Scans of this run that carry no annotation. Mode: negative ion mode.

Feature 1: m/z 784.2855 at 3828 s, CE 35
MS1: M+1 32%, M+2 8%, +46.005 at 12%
444.303,8
452.403,15
470.259,7
488.185,29
506.227,35
532.361,40
550.427,14
619.320,15
655.200,16
730.519,26
747.793,9
748.504,43
765.747,18
766.437,100

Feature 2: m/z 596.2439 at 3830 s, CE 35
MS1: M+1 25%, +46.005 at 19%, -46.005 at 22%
178.953,5
210.034,11
254.095,39
272.164,92
323.202,100
390.265,7
420.413,9
467.307,12
484.267,5
546.593,5
552.189,9
560.440,11
564.024,11
578.194,51

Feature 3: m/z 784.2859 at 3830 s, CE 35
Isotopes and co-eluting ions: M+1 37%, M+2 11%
254.140,7
383.197,5
452.157,6
488.322,23
506.242,28
532.345,23
550.328,7
601.237,5
619.199,11
655.028,9
722.399,6
730.261,22
748.379,32
766.280,100

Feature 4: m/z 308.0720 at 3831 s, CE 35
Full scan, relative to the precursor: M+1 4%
127.937,7
143.046,9
162.005,9
179.038,14
210.126,5
254.081,87
272.175,100
290.075,73

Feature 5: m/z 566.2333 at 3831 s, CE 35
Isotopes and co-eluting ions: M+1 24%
209.977,8
254.143,23
272.238,23
273.176,13
292.069,12
308.134,100
309.166,70
310.166,47
506.330,8
521.724,9
524.329,10
539.747,9
544.395,8
550.203,26

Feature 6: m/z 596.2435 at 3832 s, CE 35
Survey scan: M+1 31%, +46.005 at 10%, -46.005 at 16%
178.914,14
210.078,6
254.131,34
272.192,91
323.267,100
355.216,6
452.426,9
467.412,14
484.459,6
534.448,11
552.231,15
563.829,10
564.518,10
578.231,58

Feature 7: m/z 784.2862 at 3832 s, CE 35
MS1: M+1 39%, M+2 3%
254.189,7
419.346,7
444.283,6
488.307,13
506.205,27
532.338,25
550.225,13
601.408,8
619.370,9
655.432,12
704.231,7
730.398,28
748.340,28
766.306,100

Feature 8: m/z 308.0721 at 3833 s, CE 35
127.971,11
143.001,10
161.979,7
179.043,12
185.074,2
210.241,5
242.176,4
254.063,91
264.152,2
265.085,3
272.192,100
290.053,78

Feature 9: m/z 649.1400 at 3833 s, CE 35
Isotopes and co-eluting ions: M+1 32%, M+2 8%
258.223,7
330.014,4
435.725,6
486.236,5
513.593,5
535.106,4
547.422,4
588.404,4
589.214,10
603.123,6
604.698,15
605.324,100
629.675,7
631.034,7

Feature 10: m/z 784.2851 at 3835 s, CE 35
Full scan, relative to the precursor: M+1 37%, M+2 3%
454.327,24
488.364,23
506.193,32
507.274,32
532.310,20
533.387,37
551.508,15
620.435,18
656.404,17
713.431,13
731.313,38
749.273,75
766.617,24
767.299,100

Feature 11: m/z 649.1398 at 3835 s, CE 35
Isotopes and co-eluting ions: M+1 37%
330.213,5
332.076,5
390.475,10
417.070,10
498.762,7
519.916,7
547.114,6
588.637,8
602.338,6
603.327,19
605.372,100
612.669,6
631.246,6
632.401,10

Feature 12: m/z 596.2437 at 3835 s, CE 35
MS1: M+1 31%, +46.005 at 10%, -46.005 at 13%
210.090,12
254.094,48
272.105,100
273.038,22
323.201,52
324.241,55
467.027,7
553.598,7
564.304,8
565.148,16
570.057,6
578.157,20
579.183,22
580.587,8

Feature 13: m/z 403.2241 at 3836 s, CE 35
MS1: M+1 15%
167.169,7
191.154,100
205.155,11
231.216,28
247.137,7
257.101,10
274.286,14
298.337,8
339.248,13
341.400,32
347.337,6
357.181,24
359.301,53
385.003,10

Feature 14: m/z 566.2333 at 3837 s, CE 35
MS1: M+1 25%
178.983,3
210.135,2
254.088,13
272.205,14
290.029,8
308.103,100
437.306,2
469.236,3
522.323,3
548.359,5

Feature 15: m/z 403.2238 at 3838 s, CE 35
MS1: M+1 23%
167.125,13
188.111,8
191.192,100
205.207,6
231.120,26
274.220,12
276.241,6
298.308,7
339.212,8
341.363,26
357.279,12
359.357,45
367.213,6
385.330,15

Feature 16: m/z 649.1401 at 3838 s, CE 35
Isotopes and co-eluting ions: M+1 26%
403.246,7
491.392,8
518.856,10
534.404,4
555.267,5
561.394,15
603.160,11
605.308,100
614.247,8
614.942,4
618.682,8
621.475,5
630.534,11
631.214,10

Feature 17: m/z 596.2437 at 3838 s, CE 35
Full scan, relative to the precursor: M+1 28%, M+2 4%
178.958,14
254.159,25
272.254,89
273.124,28
323.251,100
324.282,33
467.395,13
537.313,14
550.796,12
553.293,17
561.327,12
565.299,27
578.191,34
579.406,28

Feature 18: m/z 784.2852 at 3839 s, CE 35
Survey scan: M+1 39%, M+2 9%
420.189,28
454.476,20
488.181,39
489.149,39
506.135,45
507.306,41
620.479,21
656.569,35
713.379,22
731.311,40
741.409,20
749.325,83
766.552,36
767.351,100

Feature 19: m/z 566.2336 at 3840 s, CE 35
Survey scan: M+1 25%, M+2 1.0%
209.998,3
254.043,15
272.086,18
290.124,5
293.285,3
308.081,100
548.327,5

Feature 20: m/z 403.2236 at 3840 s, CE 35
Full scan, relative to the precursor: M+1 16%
167.028,9
188.130,12
191.110,100
205.169,9
231.190,27
257.250,7
274.273,18
298.349,7
316.300,6
339.288,9
341.305,43
357.084,18
359.306,72
385.216,26

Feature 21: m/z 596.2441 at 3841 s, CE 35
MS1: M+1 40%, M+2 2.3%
254.080,44
255.165,17
272.190,100
273.192,20
323.249,88
324.203,51
433.338,13
467.341,18
534.141,27
553.457,32
564.336,15
565.371,32
578.334,48
579.321,32

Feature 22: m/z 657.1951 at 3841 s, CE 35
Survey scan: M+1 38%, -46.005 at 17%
253.155,6
254.163,5
369.159,5
477.090,4
503.344,100
517.061,4
518.740,5
520.863,22
535.558,7
613.306,26
621.003,5
625.225,17
639.577,15
640.938,5

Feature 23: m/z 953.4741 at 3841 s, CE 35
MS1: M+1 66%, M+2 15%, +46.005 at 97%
453.410,6
477.534,24
505.722,3
521.525,27
549.315,9
567.664,3
593.420,5
685.810,3
791.702,2
865.739,2
891.481,6
909.527,100
913.034,4
935.478,10

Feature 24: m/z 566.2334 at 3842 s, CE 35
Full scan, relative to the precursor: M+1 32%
179.117,3
197.058,3
209.997,2
254.150,13
272.180,13
290.013,4
293.218,6
308.174,100
491.690,2
522.305,3
530.262,4
547.564,3
548.394,9

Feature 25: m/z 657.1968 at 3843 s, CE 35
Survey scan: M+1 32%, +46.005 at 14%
331.030,4
431.066,5
437.117,4
477.290,5
503.406,100
521.232,28
556.105,6
598.112,7
611.306,8
613.270,11
625.426,13
627.219,8
635.364,5
639.347,6

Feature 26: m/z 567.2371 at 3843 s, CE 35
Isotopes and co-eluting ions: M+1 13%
179.017,5
254.218,20
255.306,8
272.090,11
273.123,9
308.156,100
309.211,51
317.001,5
445.855,6
521.497,8
522.752,7
523.463,32
531.530,7
549.291,23

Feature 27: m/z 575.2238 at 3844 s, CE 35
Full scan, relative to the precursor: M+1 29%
349.356,8
371.339,9
395.002,12
401.246,42
413.291,9
448.385,8
453.210,33
457.252,18
485.725,13
497.178,10
513.443,61
531.303,25
552.775,9
557.053,100

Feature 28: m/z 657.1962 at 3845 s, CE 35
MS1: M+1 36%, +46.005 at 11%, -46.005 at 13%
493.205,4
503.323,100
506.591,3
520.969,45
525.227,5
543.292,3
561.201,5
594.304,4
611.355,7
613.177,15
621.376,5
625.258,9
637.988,4
639.143,13

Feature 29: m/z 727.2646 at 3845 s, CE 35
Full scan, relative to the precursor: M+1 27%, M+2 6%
277.298,17
369.272,40
387.119,23
405.198,77
431.264,36
438.449,22
449.199,57
564.355,100
565.305,35
647.235,30
682.352,45
683.390,53
691.351,66
709.409,59

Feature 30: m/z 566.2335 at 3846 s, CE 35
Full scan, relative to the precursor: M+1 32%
180.201,9
254.148,7
255.232,12
271.914,19
273.026,32
291.054,7
303.062,9
308.080,100
309.221,95
399.118,8
521.632,13
523.379,14
545.546,13
549.063,51

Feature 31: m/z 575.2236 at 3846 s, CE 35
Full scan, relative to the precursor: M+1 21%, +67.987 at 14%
211.216,7
287.141,6
327.368,7
401.288,100
409.480,7
439.368,21
457.222,9
497.294,5
513.385,53
515.296,6
528.865,6
529.720,5
531.435,12
557.239,83

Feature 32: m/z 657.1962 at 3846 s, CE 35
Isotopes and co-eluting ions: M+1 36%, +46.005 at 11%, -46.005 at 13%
380.205,9
413.292,7
476.167,8
492.429,14
503.191,14
504.190,100
522.054,22
582.487,16
589.291,8
593.199,11
595.491,8
614.273,25
639.291,19
640.469,22

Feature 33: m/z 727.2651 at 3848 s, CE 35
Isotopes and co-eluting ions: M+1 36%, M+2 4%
240.134,28
277.251,30
351.270,58
369.255,38
395.279,28
405.246,64
431.255,52
449.269,100
564.154,71
647.407,34
682.446,44
683.394,68
691.323,65
709.206,66

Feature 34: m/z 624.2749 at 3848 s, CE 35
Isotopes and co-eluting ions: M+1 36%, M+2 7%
186.085,2
312.284,11
330.396,3
348.092,4
366.197,100
580.292,3
605.491,2
606.418,6

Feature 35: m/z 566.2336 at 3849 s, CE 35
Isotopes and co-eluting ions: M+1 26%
254.059,6
255.269,6
272.333,17
291.266,8
293.091,11
305.232,6
308.243,100
309.217,47
438.324,8
471.288,9
492.476,6
523.263,13
549.329,20
551.413,7

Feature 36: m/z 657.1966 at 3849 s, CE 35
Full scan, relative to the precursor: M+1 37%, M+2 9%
272.064,26
349.083,20
364.232,40
399.404,28
428.445,22
493.218,36
503.846,100
504.609,44
520.209,22
522.303,78
612.059,87
614.338,34
639.755,42
644.177,22

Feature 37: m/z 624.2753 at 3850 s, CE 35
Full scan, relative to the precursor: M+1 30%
186.135,4
312.185,10
330.240,8
348.136,7
366.135,100
606.500,4

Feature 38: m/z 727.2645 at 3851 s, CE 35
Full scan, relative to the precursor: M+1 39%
233.091,38
277.206,45
351.185,47
369.237,82
405.208,89
431.146,54
449.310,85
564.409,56
608.369,32
647.380,52
682.322,36
683.317,89
691.288,100
709.345,84

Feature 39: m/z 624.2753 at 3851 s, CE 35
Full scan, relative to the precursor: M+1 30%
186.044,3
312.260,12
313.205,3
330.250,7
348.147,5
366.182,100
367.300,31
508.370,2
581.380,3
606.359,5
607.353,5
615.690,3

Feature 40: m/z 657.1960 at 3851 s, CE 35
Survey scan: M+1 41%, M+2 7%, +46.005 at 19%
250.985,20
504.190,100
522.008,30
557.050,15
559.434,34
571.331,22
598.646,19
614.136,24
625.149,36
629.636,19
636.285,16
637.027,14
639.503,20
649.010,15

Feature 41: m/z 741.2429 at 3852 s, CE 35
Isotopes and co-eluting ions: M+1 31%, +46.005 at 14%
309.124,13
325.322,16
361.415,15
369.100,39
405.194,77
414.076,11
431.061,15
449.254,15
522.917,11
525.124,16
593.715,11
661.343,30
697.231,100
723.313,33

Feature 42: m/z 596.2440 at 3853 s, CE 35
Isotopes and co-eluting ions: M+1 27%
179.047,3
210.134,3
254.155,16
272.164,51
291.235,3
293.253,2
323.181,100
520.318,4
552.239,21
564.406,7
578.204,21

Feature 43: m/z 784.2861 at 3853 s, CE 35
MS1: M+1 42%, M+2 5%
290.046,21
308.254,10
323.227,14
377.275,31
444.285,11
452.267,20
470.261,14
488.352,45
506.269,66
655.422,15
730.358,24
748.409,27
765.669,15
766.467,100

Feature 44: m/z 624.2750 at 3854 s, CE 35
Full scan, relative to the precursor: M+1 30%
186.079,4
312.253,10
313.230,2
330.310,7
348.191,6
366.137,100
367.273,22
606.205,4

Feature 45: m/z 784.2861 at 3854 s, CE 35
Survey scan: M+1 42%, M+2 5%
290.104,18
377.234,45
452.279,17
470.180,23
488.180,40
489.189,18
506.222,77
507.205,30
655.349,20
731.392,16
748.316,28
749.342,16
766.280,100
767.280,79

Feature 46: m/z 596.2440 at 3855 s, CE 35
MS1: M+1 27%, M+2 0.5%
210.153,3
254.164,14
272.116,40
291.245,3
323.236,100
467.211,3
520.448,4
552.276,10
564.253,4
578.192,19

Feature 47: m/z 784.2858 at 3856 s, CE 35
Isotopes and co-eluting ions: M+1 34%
254.136,9
290.157,9
323.159,7
377.119,23
434.241,6
444.263,7
452.224,12
470.332,10
488.228,28
506.205,53
655.299,18
730.348,20
748.285,18
766.273,100

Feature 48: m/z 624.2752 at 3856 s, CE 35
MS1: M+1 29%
186.072,5
268.258,3
294.164,4
312.176,12
330.306,8
348.265,6
366.175,100
367.246,34
570.379,2
580.456,2
606.217,3

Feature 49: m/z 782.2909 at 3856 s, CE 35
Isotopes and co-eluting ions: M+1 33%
254.222,13
375.223,15
377.220,12
443.985,8
452.323,11
470.358,11
486.275,11
488.129,22
504.330,34
506.209,37
653.347,23
746.348,8
748.528,9
764.282,100

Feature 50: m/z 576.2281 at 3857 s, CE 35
261.257,16
304.331,20
320.064,25
401.179,36
402.326,100
408.265,23
426.292,43
438.393,17
460.247,26
531.974,34
532.704,18
558.160,27
561.665,18
566.979,43

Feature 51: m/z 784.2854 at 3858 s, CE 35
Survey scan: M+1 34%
254.129,10
290.140,14
308.093,8
323.209,11
377.170,42
452.239,18
470.321,14
488.166,42
506.241,75
655.474,17
730.489,18
748.366,25
765.776,29
766.409,100

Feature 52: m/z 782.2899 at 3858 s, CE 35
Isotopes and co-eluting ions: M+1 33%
254.115,14
323.194,10
375.209,14
377.077,17
452.141,17
470.279,20
486.133,22
488.310,12
504.291,34
506.337,32
653.404,20
738.205,9
746.507,11
764.332,100

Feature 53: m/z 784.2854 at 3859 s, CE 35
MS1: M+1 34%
377.241,23
378.145,13
488.213,16
489.316,30
490.173,14
506.125,31
507.196,60
508.173,15
731.332,13
732.357,14
749.409,17
750.264,16
767.196,81
768.343,100

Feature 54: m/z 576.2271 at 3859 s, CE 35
370.162,12
387.240,7
396.318,8
397.734,7
401.043,8
402.285,100
413.808,8
414.476,14
426.280,26
458.255,20
514.529,24
541.091,8
558.248,35
562.092,14

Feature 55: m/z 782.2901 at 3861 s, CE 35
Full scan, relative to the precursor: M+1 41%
254.130,7
375.247,20
377.216,15
452.068,13
470.156,13
486.275,18
488.281,15
504.239,23
506.311,21
653.327,17
728.387,8
730.212,9
746.353,12
764.260,100

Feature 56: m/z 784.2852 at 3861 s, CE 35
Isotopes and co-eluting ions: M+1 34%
324.341,12
377.208,15
378.281,13
453.303,10
488.232,12
489.214,17
490.362,12
506.175,20
507.208,34
508.266,15
749.244,12
750.327,24
767.226,51
768.312,100

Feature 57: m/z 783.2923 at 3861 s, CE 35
323.224,7
375.245,18
377.271,11
452.215,15
486.212,14
488.323,15
504.206,27
505.245,7
506.233,25
653.279,18
728.402,8
746.250,12
764.340,100
765.338,39

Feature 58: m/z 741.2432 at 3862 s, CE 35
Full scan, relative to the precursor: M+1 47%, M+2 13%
233.111,15
293.215,9
327.097,10
369.342,34
403.234,80
404.656,9
405.262,41
455.338,15
554.805,25
653.298,14
679.324,16
681.008,8
697.278,100
723.262,36

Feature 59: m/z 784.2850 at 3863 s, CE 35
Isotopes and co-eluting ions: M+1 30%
377.171,23
378.269,25
488.346,19
489.337,21
506.244,44
507.293,49
508.341,22
656.460,21
731.310,15
732.393,14
749.277,19
750.410,19
767.270,100
768.380,63

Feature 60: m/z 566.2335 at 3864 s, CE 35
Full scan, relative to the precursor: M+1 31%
179.044,4
210.146,4
254.142,25
272.180,32
290.295,6
293.306,10
308.152,100
378.810,5
469.410,14
470.142,12
486.348,4
522.327,15
547.478,6
548.465,10

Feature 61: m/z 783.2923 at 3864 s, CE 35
290.178,11
323.168,10
375.177,13
377.270,15
452.188,15
470.294,10
486.140,15
488.270,14
504.231,31
506.201,34
653.330,11
746.298,10
764.309,100
765.356,40

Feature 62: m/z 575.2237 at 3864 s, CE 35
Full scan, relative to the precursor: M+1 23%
244.108,43
401.439,56
402.350,100
412.376,35
413.487,75
414.270,33
426.315,34
458.288,73
480.225,42
504.276,38
514.018,64
530.505,33
532.036,48
558.411,43

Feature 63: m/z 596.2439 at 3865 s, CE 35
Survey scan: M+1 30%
179.091,3
210.084,4
254.040,19
255.227,4
272.145,67
273.181,11
291.133,3
323.218,100
324.190,36
467.359,3
521.292,2
553.315,6
578.190,26
579.322,10

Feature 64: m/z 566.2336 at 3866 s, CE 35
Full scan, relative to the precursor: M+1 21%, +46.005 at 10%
179.200,8
254.084,25
272.088,31
290.053,5
306.070,7
308.178,100
332.322,4
437.224,6
469.159,5
470.350,11
480.315,8
522.344,7
530.224,9
548.349,14

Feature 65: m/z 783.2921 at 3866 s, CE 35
290.110,9
375.195,18
377.155,15
452.115,15
470.206,12
486.186,18
488.206,15
504.263,24
506.260,29
653.185,14
730.359,10
746.382,10
764.319,100
765.382,41

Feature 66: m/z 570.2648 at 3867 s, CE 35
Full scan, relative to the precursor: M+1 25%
179.015,4
254.058,7
272.133,6
290.026,7
308.185,100
538.641,3

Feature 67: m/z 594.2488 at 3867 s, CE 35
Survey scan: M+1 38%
179.147,13
254.145,17
272.197,90
289.150,10
321.287,100
429.398,5
472.229,5
503.970,8
518.605,5
547.799,19
548.635,8
550.374,5
575.821,28
579.364,5

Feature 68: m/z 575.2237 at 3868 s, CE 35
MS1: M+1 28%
356.119,8
401.230,100
413.279,25
421.382,10
431.448,7
446.123,9
457.122,42
469.853,10
484.741,8
493.507,10
503.442,16
513.465,16
531.338,29
557.234,10

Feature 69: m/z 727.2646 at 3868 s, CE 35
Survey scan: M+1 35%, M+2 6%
277.166,12
325.164,13
361.138,18
369.192,20
387.193,29
405.200,100
406.367,16
431.124,33
449.177,87
639.344,17
683.247,34
691.344,17
709.322,32
710.342,19

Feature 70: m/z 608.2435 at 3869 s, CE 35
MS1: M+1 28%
226.088,2
262.165,7
510.405,16
528.331,22
546.302,2
564.266,100
590.271,12

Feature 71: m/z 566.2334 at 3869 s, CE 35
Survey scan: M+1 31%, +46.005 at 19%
179.187,7
254.164,11
271.241,6
272.126,37
290.138,6
293.150,5
308.121,100
420.328,7
433.363,5
469.352,10
470.422,7
494.227,5
519.460,4
548.323,15

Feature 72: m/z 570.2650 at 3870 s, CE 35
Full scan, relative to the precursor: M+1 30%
254.087,12
272.139,9
290.056,8
308.152,100
416.172,8
524.279,4

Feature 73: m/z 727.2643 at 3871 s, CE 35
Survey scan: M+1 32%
277.348,16
325.262,16
361.252,16
369.182,24
387.121,32
405.233,100
431.213,36
448.686,11
449.297,67
639.396,12
682.827,12
683.466,35
691.210,12
709.321,28

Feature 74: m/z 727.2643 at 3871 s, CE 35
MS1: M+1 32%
232.950,12
277.331,16
351.158,17
361.185,20
369.243,20
387.186,24
405.189,100
431.120,29
449.180,85
639.322,13
683.305,42
684.357,13
691.157,18
709.273,30

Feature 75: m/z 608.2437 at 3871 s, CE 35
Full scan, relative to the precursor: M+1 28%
226.105,4
261.993,6
402.288,2
510.307,10
528.384,29
546.083,3
564.379,100
590.185,8

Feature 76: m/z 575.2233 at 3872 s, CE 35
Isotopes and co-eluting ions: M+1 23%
258.170,12
388.991,12
401.272,86
413.202,58
425.332,15
427.021,16
441.206,12
457.349,100
503.318,74
513.533,11
528.891,11
529.748,12
531.041,31
557.248,15

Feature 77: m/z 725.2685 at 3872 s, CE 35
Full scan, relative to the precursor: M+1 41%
275.308,32
325.102,30
351.242,25
369.188,38
385.178,37
387.185,32
403.292,76
405.191,90
429.219,35
431.251,35
447.277,59
449.180,100
681.400,68
707.296,45

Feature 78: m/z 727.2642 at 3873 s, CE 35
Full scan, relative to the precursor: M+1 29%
240.068,12
277.250,14
325.189,13
351.292,16
361.111,16
369.257,22
387.130,29
405.205,100
431.230,33
449.187,67
603.310,9
639.335,12
683.338,36
709.346,27

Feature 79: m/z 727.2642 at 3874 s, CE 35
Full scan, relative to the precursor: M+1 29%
277.300,15
325.256,10
351.270,10
361.185,26
369.214,17
387.184,27
405.218,100
431.169,35
449.212,77
450.217,9
683.311,45
684.488,12
691.326,15
709.267,32

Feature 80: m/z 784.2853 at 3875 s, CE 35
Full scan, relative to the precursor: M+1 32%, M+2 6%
290.086,13
323.137,11
377.134,30
452.309,14
470.255,11
488.206,28
506.228,56
507.233,12
655.317,14
656.411,9
748.345,15
749.487,10
766.298,100
767.323,52

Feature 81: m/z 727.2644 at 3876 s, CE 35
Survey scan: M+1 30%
233.038,12
277.265,20
325.187,11
351.237,13
361.132,23
369.282,24
387.109,32
405.240,100
431.214,35
449.215,78
639.247,16
682.664,10
683.387,24
709.338,27

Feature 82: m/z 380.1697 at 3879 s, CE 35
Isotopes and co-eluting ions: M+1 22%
182.000,9
236.199,9
239.162,23
257.267,6
259.298,8
284.194,76
288.350,32
293.214,80
300.281,46
318.379,11
332.263,15
336.231,100
344.162,8
362.339,9

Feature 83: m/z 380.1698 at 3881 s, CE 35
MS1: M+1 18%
121.959,7
182.089,12
232.149,8
239.199,21
259.177,15
284.136,82
288.280,33
293.177,86
300.289,45
318.362,7
332.294,17
336.270,100
344.142,22
362.343,5

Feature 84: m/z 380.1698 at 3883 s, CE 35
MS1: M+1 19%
112.939,3
122.079,3
181.985,9
236.231,10
239.103,26
248.261,4
284.110,73
288.299,30
293.253,93
300.330,54
332.291,12
336.243,100
344.351,11
362.202,12

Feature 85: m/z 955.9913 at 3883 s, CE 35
453.434,20
455.407,15
523.445,100
524.542,21
551.481,5
569.532,4
595.390,33
613.553,25
731.529,25
732.676,5
793.572,10
893.499,9
937.405,32
938.443,8

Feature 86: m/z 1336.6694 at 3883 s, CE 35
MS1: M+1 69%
1005.409,100

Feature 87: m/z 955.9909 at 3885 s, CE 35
453.507,22
455.485,11
523.422,100
524.466,14
551.577,7
569.534,3
595.409,31
613.557,21
731.568,22
732.656,6
793.525,15
893.616,12
937.523,24
938.540,5

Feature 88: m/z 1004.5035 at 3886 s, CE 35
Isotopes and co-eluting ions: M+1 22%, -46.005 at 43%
456.822,7
551.456,5
680.464,6
722.394,100
723.512,19
740.506,6
746.200,18
768.322,6
842.374,4
939.284,7
955.700,7
959.235,4
981.000,53
986.226,14

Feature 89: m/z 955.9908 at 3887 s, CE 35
453.503,16
455.515,10
523.482,100
524.413,12
551.465,8
569.604,5
595.318,32
613.483,19
731.521,24
732.571,5
793.508,14
893.487,7
937.447,28
938.541,5

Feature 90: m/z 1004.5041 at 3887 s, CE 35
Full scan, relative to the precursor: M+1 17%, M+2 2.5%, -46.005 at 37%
546.452,24
680.424,10
699.609,15
722.443,100
723.397,82
740.326,16
768.693,19
812.487,23
842.574,19
855.295,21
874.935,11
912.600,14
956.364,17
980.919,67

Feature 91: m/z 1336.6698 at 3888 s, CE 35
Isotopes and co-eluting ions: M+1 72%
767.544,86
953.116,66
979.583,67
1083.846,43
1208.378,87
1217.508,100

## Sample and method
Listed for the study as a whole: Petroselinum crispum, blank sample
MS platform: LTQ-FT (Thermo Fisher Scientific)
Run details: tissue: root; treatment: cultivation shelf grown, 34S labeled; organism: Petroselinum crispum
Study: LC-MS analysis of parsley
